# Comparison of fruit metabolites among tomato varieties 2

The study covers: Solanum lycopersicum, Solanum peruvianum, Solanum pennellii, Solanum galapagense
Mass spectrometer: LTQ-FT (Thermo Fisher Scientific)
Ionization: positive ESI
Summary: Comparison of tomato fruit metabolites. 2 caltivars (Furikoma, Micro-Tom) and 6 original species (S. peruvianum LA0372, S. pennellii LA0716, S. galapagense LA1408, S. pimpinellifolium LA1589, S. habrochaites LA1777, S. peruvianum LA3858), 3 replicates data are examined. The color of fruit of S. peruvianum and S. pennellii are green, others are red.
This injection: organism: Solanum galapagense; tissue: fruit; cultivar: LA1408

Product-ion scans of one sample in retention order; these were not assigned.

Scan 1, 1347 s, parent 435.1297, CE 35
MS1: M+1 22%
273.0901	999

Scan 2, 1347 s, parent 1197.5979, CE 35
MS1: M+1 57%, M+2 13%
435.0901	301
741.4670	892
810.6483	471
831.4559	116
888.1718	441
1016.5006	302
1017.1248	269
1035.2540	539
1137.0796	606
1178.7202	280
1179.6875	999

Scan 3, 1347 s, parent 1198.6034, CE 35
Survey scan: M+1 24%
372.3688	156
576.4053	344
728.5303	107
769.3924	734
798.1335	424
907.2344	244
1035.9550	343
1036.7384	156
1107.0563	211
1159.8527	999
1179.4666	511
1180.2756	588

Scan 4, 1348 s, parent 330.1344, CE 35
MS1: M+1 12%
284.2844	39
286.0959	58
312.1324	999

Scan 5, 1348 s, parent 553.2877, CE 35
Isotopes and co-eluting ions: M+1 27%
287.0902	400
305.1508	599
325.2600	230
363.9648	132
389.6658	166
405.0253	184
425.8799	126
457.2725	324
460.8912	229
466.2610	452
468.0435	322
474.2151	130
475.3387	130
481.2456	285
489.7070	253
491.7184	186
495.0882	183
498.4628	152
516.8945	308
520.5280	188
529.9198	165
532.3351	289
533.9130	308
535.1071	999
538.4099	227
539.2343	153
541.5356	612
542.2640	309

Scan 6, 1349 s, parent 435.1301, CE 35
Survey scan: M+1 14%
273.0428	999

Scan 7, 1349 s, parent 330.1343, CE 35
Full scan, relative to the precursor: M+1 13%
312.1105	999

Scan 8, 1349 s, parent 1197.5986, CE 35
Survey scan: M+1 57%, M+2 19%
579.2454	389
685.2749	356
741.5481	245
861.1876	999
891.2523	372
964.3661	381
1035.5459	552
1105.6494	214
1140.6887	199

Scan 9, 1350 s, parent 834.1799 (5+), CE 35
802.6310	72
804.5131	52
807.9949	70
810.9625	37
811.6638	81
957.0774	32
974.4844	36
977.2651	45
981.0659	42
985.6453	231
989.0666	126
1000.8918	46
1002.5661	45
1005.1912	80
1006.1972	52
1006.9863	71
1009.3809	204
1010.1005	127
1013.3438	253
1014.1028	999
1016.7234	59
1296.8412	33
1302.5883	75

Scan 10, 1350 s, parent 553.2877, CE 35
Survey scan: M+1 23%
287.2351	343
305.0451	432
317.7092	656
324.0167	228
406.1885	253
425.8710	492
457.0290	639
466.3557	329
471.7364	216
473.5278	351
479.5054	405
481.5455	354
498.6594	215
504.3218	220
507.3159	217
516.7966	487
517.4290	222
519.6260	350
531.9980	277
532.6748	322
533.4321	284
534.3598	534
535.1420	999
538.0599	211
538.6999	538
539.6985	241
542.1354	969
547.4774	435

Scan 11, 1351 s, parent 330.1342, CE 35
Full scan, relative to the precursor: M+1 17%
312.0898	999

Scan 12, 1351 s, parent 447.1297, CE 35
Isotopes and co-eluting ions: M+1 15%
138.9673	64
206.0591	92
253.0631	65
254.3120	67
265.0479	69
273.3012	64
283.2924	132
287.0475	141
299.9482	225
301.0308	114
326.2487	98
327.2584	97
346.2090	153
362.2833	96
366.9340	89
374.7748	213
385.3231	104
391.2291	90
392.9419	196
401.6587	57
405.9769	100
411.1738	264
418.1327	51
419.0794	50
425.7151	264
428.3321	389
429.1501	498
430.1094	999

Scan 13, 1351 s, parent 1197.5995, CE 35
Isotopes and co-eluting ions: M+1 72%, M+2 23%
578.4913	298
690.3154	465
711.5432	210
743.0977	390
837.5851	485
949.5509	999
1035.5396	487
1105.5776	972
1157.8333	586
1167.5587	386
1179.4788	202

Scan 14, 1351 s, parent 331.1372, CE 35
252.7917	38
271.1869	132
283.3317	68
285.1703	66
295.0769	71
313.1196	999

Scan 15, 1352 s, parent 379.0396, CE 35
309.9059	307
310.9279	999

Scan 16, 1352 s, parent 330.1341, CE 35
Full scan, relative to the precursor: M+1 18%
312.0876	999

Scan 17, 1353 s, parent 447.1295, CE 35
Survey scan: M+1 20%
177.2209	111
194.8643	78
198.0698	67
224.0281	171
263.1934	360
268.8180	266
273.2683	446
296.2334	238
299.2935	760
300.2203	168
303.2788	235
306.9112	67
326.7742	56
355.0010	301
357.4261	250
358.2382	593
374.8867	213
376.1426	105
382.8510	143
387.1601	74
390.1310	334
401.0344	401
403.3396	479
411.2216	228
419.7829	130
428.4176	842
429.1227	999
438.5370	451

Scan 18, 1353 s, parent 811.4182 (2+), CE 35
666.1816	107
666.8370	51
680.3481	627
681.4650	31
723.0640	190
727.8281	41
728.4874	50
736.7672	999
737.5063	391
788.3663	158
789.0888	61
793.2277	56
794.0959	92
802.0688	42
995.3730	42
1066.4854	85
1164.4915	70
1165.5204	225
1166.6255	61
1222.5432	81

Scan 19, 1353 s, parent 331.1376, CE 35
211.1891	34
253.0198	91
254.9628	66
263.9482	60
271.1951	151
283.2690	32
285.2415	49
289.0497	37
295.3276	60
313.1429	999

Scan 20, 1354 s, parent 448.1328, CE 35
151.8784	92
181.1835	42
195.0451	999
236.0011	159
251.8410	146
259.9880	34
270.0824	65
274.3318	30
301.2243	76
336.1469	50
373.2843	43
388.1223	30
404.1966	169
407.1165	56
413.2461	31
416.2515	45
425.3326	48
429.3275	210
430.3747	434
439.8666	36

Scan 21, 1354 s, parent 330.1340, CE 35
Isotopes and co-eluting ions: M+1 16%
312.1415	999

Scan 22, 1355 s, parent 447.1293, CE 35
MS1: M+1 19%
174.9312	61
187.1118	191
216.9651	91
243.2458	77
245.0154	180
265.1684	180
267.0258	263
284.9521	242
296.3255	222
334.8486	222
340.7931	74
342.9666	41
349.1092	141
352.9247	335
371.2672	324
372.9298	61
393.3645	133
401.1540	322
403.4604	76
411.4136	422
420.2697	356
428.3134	435
429.2919	999

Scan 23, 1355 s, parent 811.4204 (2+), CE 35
666.2567	140
666.9933	43
680.3457	531
722.7953	126
728.0145	56
736.9026	999
737.9385	66
788.4752	127
793.1533	31
793.8289	73
802.1530	33
1065.4368	32
1066.5154	54
1164.4856	52
1165.5275	141
1166.6090	60
1222.5271	77

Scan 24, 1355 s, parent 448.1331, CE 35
134.0991	39
151.1096	47
172.0986	78
193.0739	86
195.0562	999
201.1847	68
222.1361	60
227.9009	44
236.2029	266
291.1021	92
292.1244	65
301.0376	40
308.2914	37
323.3253	43
343.0894	54
365.1429	101
366.9635	99
379.9688	94
386.1883	72
388.2431	192
389.1595	75
402.1911	39
404.1554	163
416.1214	58
417.4785	61
418.3190	82
430.3407	725
438.7892	126

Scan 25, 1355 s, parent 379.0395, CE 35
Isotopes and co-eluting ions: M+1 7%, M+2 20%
310.0080	323
311.0062	999

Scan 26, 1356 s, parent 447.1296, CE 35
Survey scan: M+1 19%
146.9350	115
231.1397	122
241.9816	139
244.1356	151
267.2953	64
271.0085	107
285.1516	458
285.8188	137
297.1213	112
303.1767	64
308.1458	71
309.0408	267
315.1550	229
327.0990	161
346.2016	170
347.2672	510
387.3055	193
388.0575	128
389.8543	191
398.8311	477
401.3005	336
412.3080	218
416.9313	203
428.2977	224
429.2640	999
430.0742	235
433.0431	126
435.2798	255

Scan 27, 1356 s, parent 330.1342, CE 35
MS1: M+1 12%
284.2318	62
312.1129	999

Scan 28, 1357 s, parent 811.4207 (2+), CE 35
666.5173	154
680.2413	502
680.9838	175
722.8314	124
723.5270	52
728.1525	81
736.7656	999
737.4818	357
788.5671	235
793.3521	44
793.9527	92
801.8263	34
995.3526	38
1065.4774	58
1066.4297	69
1164.4360	75
1165.4908	199
1166.6260	48
1221.5355	43
1222.5029	77
1223.5093	37

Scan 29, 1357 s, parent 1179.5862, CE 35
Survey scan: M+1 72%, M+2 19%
579.4681	69
726.3365	128
783.5960	244
1130.6003	999

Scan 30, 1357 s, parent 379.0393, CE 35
309.9970	311
310.9886	999

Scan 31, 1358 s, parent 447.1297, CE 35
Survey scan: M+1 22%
165.1730	315
184.9460	94
201.2441	130
202.1988	49
257.2724	45
273.2645	87
279.1733	45
299.3082	79
307.1398	178
312.8966	243
319.1909	161
320.3352	220
350.1653	170
380.8708	140
390.8568	469
401.3035	400
403.3075	115
411.2764	254
412.4270	150
415.0344	94
417.4510	142
420.1107	196
426.2336	311
428.3816	178
429.1214	999
430.0721	339
435.8242	321
437.8326	480

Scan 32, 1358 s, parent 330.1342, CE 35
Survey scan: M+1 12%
241.1650	40
284.1149	308
286.0424	62
294.3516	35
312.1545	999

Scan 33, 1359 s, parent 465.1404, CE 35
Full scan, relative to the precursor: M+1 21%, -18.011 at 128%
303.1588	999

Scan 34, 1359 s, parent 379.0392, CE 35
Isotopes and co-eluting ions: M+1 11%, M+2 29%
309.9352	325
310.9562	999

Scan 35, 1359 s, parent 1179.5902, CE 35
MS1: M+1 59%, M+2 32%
531.1808	88
688.2281	391
712.3558	315
723.7294	439
1004.4329	88
1017.6643	999
1033.5583	286
1160.9297	225

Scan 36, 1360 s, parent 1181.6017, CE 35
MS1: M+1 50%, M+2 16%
417.4645	999
567.3737	78
579.2507	674
581.1661	343
587.5781	97
641.0432	139
667.4336	119
705.4436	178
707.3914	230
713.3585	331
723.2114	198
725.3351	570
802.1747	191
810.8843	281
871.2002	110
874.9169	103
887.1890	211
903.4144	230
918.2909	155
1017.3008	272
1018.8246	164
1019.4771	545
1023.8105	237
1049.1782	356
1108.2388	224
1131.5463	191
1137.0608	575
1162.1692	155

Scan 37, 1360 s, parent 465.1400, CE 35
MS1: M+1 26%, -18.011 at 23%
303.1285	999

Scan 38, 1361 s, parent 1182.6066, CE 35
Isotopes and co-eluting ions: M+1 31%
417.3445	522
418.3033	299
435.1594	57
527.0623	121
579.3313	370
580.8367	144
582.1678	62
820.5307	54
867.5410	164
887.0077	82
888.7640	63
903.9655	133
1011.0254	174
1019.1871	999
1020.2736	478
1049.3197	229
1050.4929	204
1136.7368	67
1164.4214	206

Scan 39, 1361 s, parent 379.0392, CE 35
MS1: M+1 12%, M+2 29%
309.9812	312
310.9733	999

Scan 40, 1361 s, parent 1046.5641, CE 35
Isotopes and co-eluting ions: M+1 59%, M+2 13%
392.4134	32
410.3676	46
428.3920	37
914.4434	77
1028.5032	999
1029.5420	30

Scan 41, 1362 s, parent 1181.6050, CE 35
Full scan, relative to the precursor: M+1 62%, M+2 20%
417.4579	498
434.0853	72
545.4023	32
551.1064	158
579.2463	119
581.5722	66
635.4603	103
725.4493	355
741.3010	73
826.2029	45
980.7894	128
1019.2444	999
1049.1653	253
1069.9094	31
1114.5902	399
1151.5049	92

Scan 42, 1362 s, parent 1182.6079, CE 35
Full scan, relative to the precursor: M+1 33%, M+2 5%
417.3776	999
418.3305	372
440.2385	45
470.4635	55
471.1088	57
508.9529	86
527.4927	119
528.3289	63
579.2731	275
580.3437	334
582.0303	58
616.1343	51
690.4036	98
705.3577	102
724.9817	206
726.2224	246
742.1030	201
811.1816	61
870.1781	62
887.6510	260
888.5188	67
902.7698	70
984.0460	108
1018.6459	373
1019.3417	782
1020.2216	860
1050.3872	46
1146.0349	222

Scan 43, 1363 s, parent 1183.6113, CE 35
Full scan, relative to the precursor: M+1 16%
363.4395	331
400.2469	243
417.4548	517
487.4291	187
502.2917	788
562.5483	178
564.8298	142
578.4500	260
579.0618	999
580.4905	121
582.2988	148
725.2418	141
858.6818	150
859.6372	211
888.0923	585
1019.2983	203
1020.5034	923
1021.4937	628
1122.5471	403
1165.5316	422

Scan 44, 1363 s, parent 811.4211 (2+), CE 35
456.2716	31
666.1288	116
666.9712	53
671.3755	38
680.2070	512
681.0275	206
722.9694	203
727.7864	47
728.5463	42
736.7768	999
737.5477	397
788.5038	249
789.2932	31
793.6760	81
794.4678	48
802.0978	48
994.3511	38
1065.3807	32
1066.4583	87
1164.4924	132
1165.5623	205
1166.5448	74
1221.6047	35
1222.5964	59
1223.5424	31

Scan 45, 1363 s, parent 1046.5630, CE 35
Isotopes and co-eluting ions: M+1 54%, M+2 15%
392.4288	41
410.3813	47
428.4482	34
590.4912	38
914.5066	71
1028.4640	999

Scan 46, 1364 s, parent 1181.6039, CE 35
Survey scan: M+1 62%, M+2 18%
741.3228	686
875.1108	341
1031.3916	999

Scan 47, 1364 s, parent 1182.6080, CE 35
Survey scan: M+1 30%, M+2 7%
417.3551	531
435.1635	46
579.2994	300
581.4133	32
725.2908	167
741.2102	72
887.3174	113
1017.5402	50
1019.2583	999
1020.1338	41
1048.9406	59

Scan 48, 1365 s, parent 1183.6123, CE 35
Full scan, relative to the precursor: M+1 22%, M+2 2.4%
417.4350	672
418.2356	999
528.7654	103
569.2129	112
579.2872	46
580.2949	348
586.9601	98
596.0824	806
622.3185	246
724.6423	65
727.3622	301
742.7345	55
818.3500	186
869.5004	173
887.3923	257
888.9465	129
891.7577	305
943.7620	115
1007.5870	117
1020.4963	545
1021.2902	460
1039.5464	526
1050.9480	51
1060.7072	314
1129.4866	73
1154.5122	177
1156.0103	229
1165.5249	513

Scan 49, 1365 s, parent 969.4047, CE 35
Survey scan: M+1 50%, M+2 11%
448.2372	33
490.1404	32
613.2333	498
645.1103	327
652.0397	58
684.1639	64
757.1268	71
775.1988	818
807.2216	930
814.2338	91
846.2380	44
901.0287	53
919.2698	94
937.1781	999

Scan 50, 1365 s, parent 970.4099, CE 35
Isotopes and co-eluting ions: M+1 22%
613.3712	149
614.1751	274
645.1661	78
646.2587	176
685.1772	44
775.1705	121
776.2794	589
807.3438	140
808.2587	647
814.6293	50
815.3674	75
846.8892	39
902.3184	93
920.1556	63
938.1814	999

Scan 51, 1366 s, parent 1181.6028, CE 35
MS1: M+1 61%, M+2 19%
379.4553	89
412.2603	84
416.7249	124
417.3275	646
493.7338	72
497.3750	54
512.2163	60
527.3146	43
579.3588	252
621.5587	49
707.2220	115
724.4079	150
725.5217	145
740.8987	193
765.5209	196
820.8293	70
832.9304	40
926.1151	124
1018.3818	399
1019.2177	999
1048.7495	168
1086.2699	60
1143.6038	281
1144.6331	308
1145.8276	90
1162.5406	121
1163.5309	207
